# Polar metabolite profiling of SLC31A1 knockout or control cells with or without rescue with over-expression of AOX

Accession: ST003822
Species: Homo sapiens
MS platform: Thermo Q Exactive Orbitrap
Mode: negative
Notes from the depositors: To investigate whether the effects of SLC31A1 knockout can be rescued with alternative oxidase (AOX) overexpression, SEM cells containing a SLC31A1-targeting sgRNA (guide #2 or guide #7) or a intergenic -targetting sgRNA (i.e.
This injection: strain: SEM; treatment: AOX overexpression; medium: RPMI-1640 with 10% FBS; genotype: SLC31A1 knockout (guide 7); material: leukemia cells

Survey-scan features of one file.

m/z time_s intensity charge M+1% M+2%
461.838 1093 2.5e5 - - -
587.799 1093 2.0e5 - - -
832.716 1093 1.9e5 - - -
774.733 1093 1.9e5 - - -
409.357 1093 1.6e5 - - -
356.375 1093 1.1e5 - - -
523.810 1093 1.1e5 - - -
841.709 1093 9.6e4 - - -
674.272 1093 9.5e4 2 68 -
538.838 1093 8.5e4 - - -
860.702 1093 8.2e4 - - -
628.774 1094 1.0e6 1 12 9
668.766 1094 2.4e5 - - -
562.801 1094 9.2e5 1 7 11
840.706 1094 7.4e5 - - -
734.738 1094 5.8e5 1 15 -
754.737 1094 1.7e5 - - -
681.757 1094 1.7e5 - - -
787.722 1094 1.6e5 - - -
924.684 1094 1.5e5 - - -
595.786 1094 1.5e5 - - -
807.719 1094 1.3e5 - - -
162.906 1094 1.2e5 - - -
481.830 1094 1.1e5 - - -
524.805 1094 1.1e5 - - -
522.806 1095 1.4e6 - - -
575.789 1095 1.3e5 - - -
376.871 1095 1.3e5 - - -
326.909 1096 2.9e5 - - -
432.873 1096 2.2e5 - - -
392.881 1096 2.1e5 - - -
415.859 1096 2.0e5 - - -
325.925 1096 1.8e5 - - -
701.753 1096 1.7e5 - - -
648.770 1096 1.6e5 - - -
684.742 1096 1.4e5 - - -
376.371 1096 1.3e5 - - -
112.988 1096 1.2e5 - - -
500.824 1096 1.2e5 - - -
815.705 1096 1.0e5 - - -
359.871 1096 9.4e4 - - -
378.866 1096 8.5e4 - - -
312.876 1097 4.1e5 - - -
856.681 1097 3.4e5 - - -
383.857 1097 2.5e5 1 22 -
962.646 1097 1.8e5 - - -
288.896 1097 1.8e5 - - -
636.760 1097 1.7e5 1 23 -
762.725 1097 1.6e5 - - -
689.744 1097 1.5e5 1 34 -
709.739 1097 1.4e5 - - -
498.845 1097 1.4e5 - - -
246.910 1097 1.3e5 - - -
477.811 1097 1.3e5 - - -
469.824 1097 1.3e5 1 12 -
219.961 1097 1.3e5 - - -
293.899 1097 1.0e5 - - -
848.693 1097 9.4e4 - - -
664.743 1097 8.9e4 - - -
363.860 1098 4.6e5 - - -
418.840 1098 2.5e5 - - -
750.715 1099 3.2e5 1 17 -
309.894 1099 2.3e5 - - -
272.901 1099 1.6e5 - - -
474.807 1099 1.5e5 - - -
717.726 1099 1.5e5 - - -
656.756 1099 1.3e5 - - -
742.725 1099 1.2e5 - - -
206.918 1099 1.1e5 - - -
514.819 1099 9.8e4 - - -
803.695 1099 9.4e4 - - -
284.899 1100 5.1e5 - - -
644.747 1100 4.4e5 1 16 24
578.774 1100 3.8e5 1 8 -
311.881 1100 2.2e5 - - -
583.777 1100 1.1e5 1 23 -
139.976 1100 1.1e6 - - -
472.809 1100 1.0e6 1 5 -
538.780 1100 7.7e5 - - -
206.912 1100 7.3e5 - - -
180.932 1100 4.0e5 - - -
286.917 1100 3.9e5 - - -
424.829 1100 3.2e5 1 33 -
285.933 1100 2.6e5 - - -
434.814 1100 2.5e5 - - -
371.847 1100 1.9e5 1 30 -
978.619 1100 1.6e5 - - -
203.929 1100 1.3e5 - - -
705.718 1100 1.1e5 - - -
603.773 1100 1.1e5 - - -
516.798 1100 1.1e5 - - -
112.988 1100 1.1e5 - - -
206.929 1100 1.0e5 - - -
448.847 1100 1.0e5 - - -
611.762 1100 1.0e5 1 41 -
591.763 1100 8.8e4 - - -
778.697 1100 8.4e4 - - -
180.938 1100 8.0e4 - - -
672.730 1100 8.0e4 - - -
391.842 1101 1.8e5 1 19 -
